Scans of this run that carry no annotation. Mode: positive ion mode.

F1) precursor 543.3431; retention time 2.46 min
+++ (50-100%): [543.346]
+ (0-15%): [541.607; 513.810; 506.360; 506.293; 504.803; 503.243; 477.227; 459.223; 447.286; 447.220; 341.305; 323.228; 240.098; 184.073; 162.947; 104.108; 86.100]

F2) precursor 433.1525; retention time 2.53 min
+++ (50-100%): [433.154]
++ (15-50%): [377.097; 335.177; 321.026]
+ (0-15%): [416.217; 416.199; 371.236; 319.295; 279.116; 271.203; 244.997; 243.181; 223.062; 223.048; 193.049; 147.116; 120.090; 119.084]

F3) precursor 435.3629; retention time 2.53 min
+++ (50-100%): [239.147]
++ (15-50%): [435.362; 400.334; 133.086]
+ (0-15%): [418.386; 375.234; 354.322; 177.108]

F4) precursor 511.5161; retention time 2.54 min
+++ (50-100%): [256.263]
++ (15-50%): [511.513]
+ (0-15%): [493.341; 391.213; 184.073]

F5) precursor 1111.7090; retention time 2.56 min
+++ (50-100%): [546.352]
++ (15-50%): [1111.698; 581.244]
+ (0-15%): [637.303; 525.177; 487.276]

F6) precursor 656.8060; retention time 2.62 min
+++ (50-100%): [639.312]
++ (15-50%): [583.250]
+ (0-15%): [640.314; 637.305; 582.248; 527.187; 526.183]

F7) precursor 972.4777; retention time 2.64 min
+++ (50-100%): [637.305]
++ (15-50%): [972.483; 654.332; 581.244]
+ (0-15%): [638.314]

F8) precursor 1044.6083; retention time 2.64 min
+++ (50-100%): [637.306]
++ (15-50%): [1044.606; 654.331; 408.369]
+ (0-15%): [974.933; 581.243; 391.343; 391.283; 195.122]

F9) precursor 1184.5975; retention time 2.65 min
+++ (50-100%): [531.274]
++ (15-50%): [1184.596]
+ (0-15%): [637.301; 548.298; 397.201]

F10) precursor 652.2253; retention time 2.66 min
+++ (50-100%): [635.288]
+ (0-15%): [579.221; 184.073]

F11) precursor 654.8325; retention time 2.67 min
+++ (50-100%): [637.302; 581.241]
++ (15-50%): [638.309; 582.246; 525.179]
+ (0-15%): [526.183; 469.118; 393.086; 337.024]

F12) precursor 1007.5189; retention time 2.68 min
+++ (50-100%): [724.407; 637.302]
++ (15-50%): [1007.522; 947.513; 654.331]
+ (0-15%): [990.627; 737.275; 725.416; 638.308; 581.238; 354.336; 88.113]

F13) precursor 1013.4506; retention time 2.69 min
+++ (50-100%): [974.928]
++ (15-50%): [1013.453; 974.427; 736.410; 637.304]
+ (0-15%): [975.428; 893.268; 659.274; 654.326; 638.302; 377.324; 376.316]

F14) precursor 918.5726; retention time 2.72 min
+++ (50-100%): [918.576; 637.305]
++ (15-50%): [581.242]

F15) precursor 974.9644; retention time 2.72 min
+++ (50-100%): [974.963; 659.288; 637.306]
++ (15-50%): [654.332; 640.315; 639.312; 638.309; 581.243]
+ (0-15%): [657.337; 656.338; 655.338; 583.251; 582.252]

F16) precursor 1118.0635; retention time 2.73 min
+++ (50-100%): [974.433]
++ (15-50%): [1118.050; 977.437; 659.284]
+ (0-15%): [1109.560; 1087.032; 1086.923; 977.945; 974.945; 974.919; 847.596; 660.270; 659.313; 638.305; 637.311; 481.371]

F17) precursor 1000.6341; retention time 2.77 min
+++ (50-100%): [364.342; 347.316]
++ (15-50%): [1000.632; 151.097]
+ (0-15%): [654.329; 637.303]

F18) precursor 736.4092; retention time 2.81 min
+++ (50-100%): [736.418]
+ (0-15%): [719.479; 701.464; 677.374; 676.432; 676.341; 676.300; 676.281; 674.218; 531.282; 515.227; 311.187; 184.076; 184.065; 100.113]

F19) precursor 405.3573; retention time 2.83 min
+++ (50-100%): [405.361; 345.289; 319.290]
++ (15-50%): [388.340; 388.180; 369.270; 352.237; 259.027; 166.132; 149.028]
+ (0-15%): [388.317; 303.026; 282.280; 259.041; 162.136; 151.093; 121.100; 59.062]

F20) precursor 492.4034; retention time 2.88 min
+++ (50-100%): [475.293; 363.172; 102.128]
++ (15-50%): [492.401; 419.234; 307.108; 251.047]
+ (0-15%): [433.284; 163.014]

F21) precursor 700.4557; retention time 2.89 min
+++ (50-100%): [700.460]
++ (15-50%): [659.290; 184.074]
+ (0-15%): [683.341; 659.726; 640.388; 640.211; 477.182; 220.175; 219.176]

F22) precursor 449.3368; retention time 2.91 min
+++ (50-100%): [449.341; 59.062]
+ (0-15%): [350.301; 281.001]

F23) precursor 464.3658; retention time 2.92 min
+++ (50-100%): [429.321]
++ (15-50%): [411.309; 267.267]
+ (0-15%): [464.371; 447.320; 431.097; 411.327; 145.048; 127.039; 74.096]

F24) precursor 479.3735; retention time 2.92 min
+++ (50-100%): [88.113]
++ (15-50%): [89.115]
+ (0-15%): [358.960]

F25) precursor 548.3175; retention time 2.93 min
+++ (50-100%): [531.273]
++ (15-50%): [397.201; 119.086]
+ (0-15%): [411.180; 263.128; 133.065]

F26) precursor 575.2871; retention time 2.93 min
+++ (50-100%): [433.153]
++ (15-50%): [575.292; 377.090]
+ (0-15%): [335.178; 321.024; 279.113]

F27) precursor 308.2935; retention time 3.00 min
+++ (50-100%): [308.293]
++ (15-50%): [291.266; 273.259]
+ (0-15%): [273.277; 207.176; 187.988; 179.102; 133.103; 122.116; 113.059; 102.010; 101.060; 88.109; 83.088; 81.071]

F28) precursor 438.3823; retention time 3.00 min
+++ (50-100%): [438.382; 421.346; 239.147]
++ (15-50%): [133.087]
+ (0-15%): [417.096; 403.324; 403.243; 289.205; 274.978; 177.120; 89.061]

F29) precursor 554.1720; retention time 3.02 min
+++ (50-100%): [371.101; 355.070]
++ (15-50%): [554.174; 281.053; 267.000; 223.064]
+ (0-15%): [552.509; 537.149; 519.142; 503.102; 429.090; 420.185; 299.063; 297.081; 207.033]

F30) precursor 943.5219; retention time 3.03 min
+++ (50-100%): [553.255]
++ (15-50%): [413.263]

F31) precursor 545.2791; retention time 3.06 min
+++ (50-100%): [435.171]
++ (15-50%): [545.278; 229.002; 183.042]
+ (0-15%): [485.290; 379.105; 165.033]

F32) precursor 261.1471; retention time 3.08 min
+++ (50-100%): [226.185; 160.003; 98.976]
++ (15-50%): [244.197; 209.154; 177.005; 160.026; 159.040; 158.998; 141.041; 141.000; 140.002; 116.987; 99.978; 98.985]
+ (0-15%): [208.170; 200.019; 159.031]

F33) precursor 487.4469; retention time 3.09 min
+++ (50-100%): [102.129]
++ (15-50%): [385.275; 307.246]
+ (0-15%): [445.329; 427.347; 427.318; 427.291; 367.271; 361.282; 325.258; 324.230; 323.225]

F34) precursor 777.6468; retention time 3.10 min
+++ (50-100%): [392.289; 391.283; 149.024]
++ (15-50%): [777.649; 392.336; 250.199; 234.203; 167.036; 150.028]
+ (0-15%): [760.505; 648.341; 592.298; 280.163; 279.160; 244.192; 209.177; 204.193; 168.038]

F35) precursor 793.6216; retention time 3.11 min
+++ (50-100%): [776.609; 408.310; 391.284; 386.329; 244.191]
++ (15-50%): [793.624; 250.177; 221.176; 149.024]
+ (0-15%): [776.447; 775.558; 689.502; 403.353; 266.168; 261.149; 191.143; 173.135; 167.033]

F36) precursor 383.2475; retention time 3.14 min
+++ (50-100%): [323.227]
++ (15-50%): [383.251; 341.235]

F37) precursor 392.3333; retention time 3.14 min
+++ (50-100%): [149.023]
++ (15-50%): [351.309; 150.027]
+ (0-15%): [280.163; 279.160; 168.036; 167.034]

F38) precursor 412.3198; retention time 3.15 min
+++ (50-100%): [352.312]
++ (15-50%): [275.257]
+ (0-15%): [412.321; 377.355; 351.308]

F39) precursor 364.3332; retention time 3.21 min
+++ (50-100%): [347.304; 329.296]
++ (15-50%): [327.289]
+ (0-15%): [364.335; 347.217; 329.236; 328.287; 323.225; 293.217; 273.271; 255.261; 254.258; 253.258; 57.072]

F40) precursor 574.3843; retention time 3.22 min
+++ (50-100%): [574.381]
++ (15-50%): [515.312]
+ (0-15%): [557.388; 539.368; 514.347; 471.309; 367.329; 104.108]

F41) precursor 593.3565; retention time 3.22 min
+++ (50-100%): [593.360]
++ (15-50%): [475.297; 419.233; 363.174]
+ (0-15%): [575.419; 537.294; 323.228; 307.108; 251.047]

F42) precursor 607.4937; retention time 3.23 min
+++ (50-100%): [607.495; 323.228]
++ (15-50%): [341.235; 219.178]
+ (0-15%): [217.105]

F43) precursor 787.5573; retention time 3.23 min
+++ (50-100%): [787.561; 443.269]
++ (15-50%): [727.540; 667.518; 309.213]
+ (0-15%): [653.509; 635.500; 607.495; 401.257; 397.288; 383.248; 327.224]

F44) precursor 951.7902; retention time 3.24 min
+++ (50-100%): [667.520]
++ (15-50%): [951.794]
+ (0-15%): [891.771; 607.503]

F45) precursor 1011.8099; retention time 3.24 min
+++ (50-100%): [1011.809; 667.519]
+ (0-15%): [951.791; 727.541; 685.531]

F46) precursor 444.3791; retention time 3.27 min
+++ (50-100%): [444.380; 59.063]
++ (15-50%): [324.227]
+ (0-15%): [384.246; 342.238; 341.234; 328.222; 323.228; 310.214]

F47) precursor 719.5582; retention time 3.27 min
+++ (50-100%): [719.557]
+ (0-15%): [684.473; 659.427; 659.283; 413.265; 392.279; 391.285; 386.328; 334.316; 329.236; 244.190; 234.206; 228.194; 226.184; 204.189; 185.074; 184.070; 163.154]

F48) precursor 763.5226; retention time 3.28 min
+++ (50-100%): [763.519]
++ (15-50%): [727.545; 667.519; 383.251]
+ (0-15%): [705.457; 653.509; 653.493; 635.512; 635.485; 575.372; 419.229; 419.156; 418.180; 401.266; 401.253; 355.106; 327.213; 309.209]

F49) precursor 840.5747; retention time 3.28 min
+++ (50-100%): [840.566; 822.559; 804.550]
++ (15-50%): [184.073]
+ (0-15%): [714.472]

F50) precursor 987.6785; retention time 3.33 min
+++ (50-100%): [597.399]
++ (15-50%): [219.174]
+ (0-15%): [987.670; 927.549; 661.305; 580.374; 391.286]

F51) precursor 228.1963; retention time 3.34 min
+++ (50-100%): [228.195; 175.147]
++ (15-50%): [211.169; 193.158; 109.101; 95.086; 81.071; 67.056; 55.057]
+ (0-15%): [151.145; 149.133; 147.116; 137.095; 133.099; 123.117; 119.085; 83.086; 69.071]

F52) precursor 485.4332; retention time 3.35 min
+++ (50-100%): [485.433; 100.111]
++ (15-50%): [468.215; 172.982]
+ (0-15%): [324.224; 233.006; 216.965; 215.031; 214.994; 83.086]

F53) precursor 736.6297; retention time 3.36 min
+++ (50-100%): [637.343]
++ (15-50%): [736.621; 676.389; 676.352; 392.330; 250.198; 234.208; 100.113]
+ (0-15%): [674.346; 674.315; 630.349; 581.298; 581.279; 391.297; 351.230; 205.201; 185.081; 184.073]

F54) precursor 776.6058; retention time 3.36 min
+++ (50-100%): [391.282]
++ (15-50%): [149.023]
+ (0-15%): [776.594; 386.342; 279.158; 261.147; 167.034]

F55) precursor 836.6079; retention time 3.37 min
+++ (50-100%): [818.586; 777.462; 184.072]
++ (15-50%): [818.619; 818.514; 800.572; 782.565; 718.500; 678.476; 653.475]
+ (0-15%): [833.897; 800.515; 796.526; 778.546; 748.311; 718.483; 678.444; 633.328]

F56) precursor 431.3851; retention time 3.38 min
+++ (50-100%): [431.383]
+ (0-15%): [273.259; 244.191; 228.199; 227.168; 181.155; 173.133; 88.112; 67.056]

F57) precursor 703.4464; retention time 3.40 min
+++ (50-100%): [703.443; 661.323]
++ (15-50%): [643.315]
+ (0-15%): [679.330; 662.305; 643.343; 485.271]

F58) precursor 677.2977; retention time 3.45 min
+++ (50-100%): [637.311]
++ (15-50%): [677.295]
+ (0-15%): [393.104; 393.078]

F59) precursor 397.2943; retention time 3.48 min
+++ (50-100%): [397.295]
++ (15-50%): [285.167; 173.043; 149.024]
+ (0-15%): [380.216; 355.255; 355.237; 303.179; 292.988; 262.151; 155.027; 150.025; 135.118; 114.091; 113.131; 102.126]

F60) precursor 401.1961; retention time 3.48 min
+++ (50-100%): [401.193]
+ (0-15%): [383.325; 343.289; 341.092; 341.078; 296.957; 289.066; 254.986; 240.230; 174.984; 118.086; 88.125; 88.115; 59.064]

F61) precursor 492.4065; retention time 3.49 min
+++ (50-100%): [102.129]
++ (15-50%): [492.402; 475.295; 419.232; 363.170]
+ (0-15%): [307.111; 251.045; 100.111]

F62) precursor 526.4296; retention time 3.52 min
+++ (50-100%): [526.428; 327.202]
++ (15-50%): [133.084]
+ (0-15%): [509.420; 491.392; 491.368; 433.739; 327.234; 185.077; 184.076; 177.114; 89.063]

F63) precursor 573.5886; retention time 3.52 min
+++ (50-100%): [290.304]
++ (15-50%): [573.592; 383.337; 308.315]
+ (0-15%): [556.410; 513.315; 453.178; 397.301; 182.183]

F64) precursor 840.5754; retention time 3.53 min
+++ (50-100%): [840.573; 822.561; 804.553]
++ (15-50%): [184.073]
+ (0-15%): [672.415]

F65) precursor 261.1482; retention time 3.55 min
+++ (50-100%): [98.976]
++ (15-50%): [201.026; 159.038; 158.997; 99.982]
+ (0-15%): [244.155; 226.122; 208.166; 201.064; 178.042; 177.008; 160.036; 160.000; 141.040; 141.003; 140.002; 116.982; 99.012]

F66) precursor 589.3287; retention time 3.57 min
+++ (50-100%): [589.327]
++ (15-50%): [59.062]
+ (0-15%): [572.332; 554.432; 413.275; 370.353; 199.084]

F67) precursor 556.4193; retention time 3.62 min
+++ (50-100%): [556.422; 177.091]
+ (0-15%): [539.389; 496.256; 373.099; 371.252; 371.211; 355.063; 133.064]

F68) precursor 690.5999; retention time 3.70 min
+++ (50-100%): [381.298]
++ (15-50%): [673.345; 552.280; 551.264; 433.237; 393.302; 369.346; 332.291]
+ (0-15%): [673.412; 673.380; 673.319; 553.274; 432.231; 392.291; 286.166; 150.027; 149.022; 105.070]

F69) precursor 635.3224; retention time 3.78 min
+++ (50-100%): [635.327]
++ (15-50%): [579.263]
+ (0-15%): [633.272; 626.982; 523.228; 523.204; 467.138; 467.122; 413.265; 370.361; 368.342; 361.098; 297.128; 271.206; 245.138; 241.190; 219.173; 163.113]

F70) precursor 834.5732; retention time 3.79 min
+++ (50-100%): [817.547]
++ (15-50%): [834.573]
+ (0-15%): [772.526; 761.484; 688.398; 660.400; 632.333; 576.269]

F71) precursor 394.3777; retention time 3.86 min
+++ (50-100%): [394.376; 59.062]
++ (15-50%): [195.124; 151.027; 149.022]
+ (0-15%): [377.321; 282.171; 152.030; 150.026]

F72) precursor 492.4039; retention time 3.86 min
+++ (50-100%): [102.128]
++ (15-50%): [492.404; 475.299; 419.238; 363.171]
+ (0-15%): [307.112; 251.048]

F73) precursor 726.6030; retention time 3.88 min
+++ (50-100%): [391.285]
++ (15-50%): [149.023]
+ (0-15%): [726.598; 279.160; 261.146; 167.034]

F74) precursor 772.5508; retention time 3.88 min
+++ (50-100%): [772.547; 754.539]
++ (15-50%): [184.074]

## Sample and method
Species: Rattus norvegicus
Feeding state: Fast
Genotype: high capacity runner
Material: plasma
Time: 52 weeks of diet
Method: reversed phase LC-QTOF
Treatment: ad libitum feeding
Dataset: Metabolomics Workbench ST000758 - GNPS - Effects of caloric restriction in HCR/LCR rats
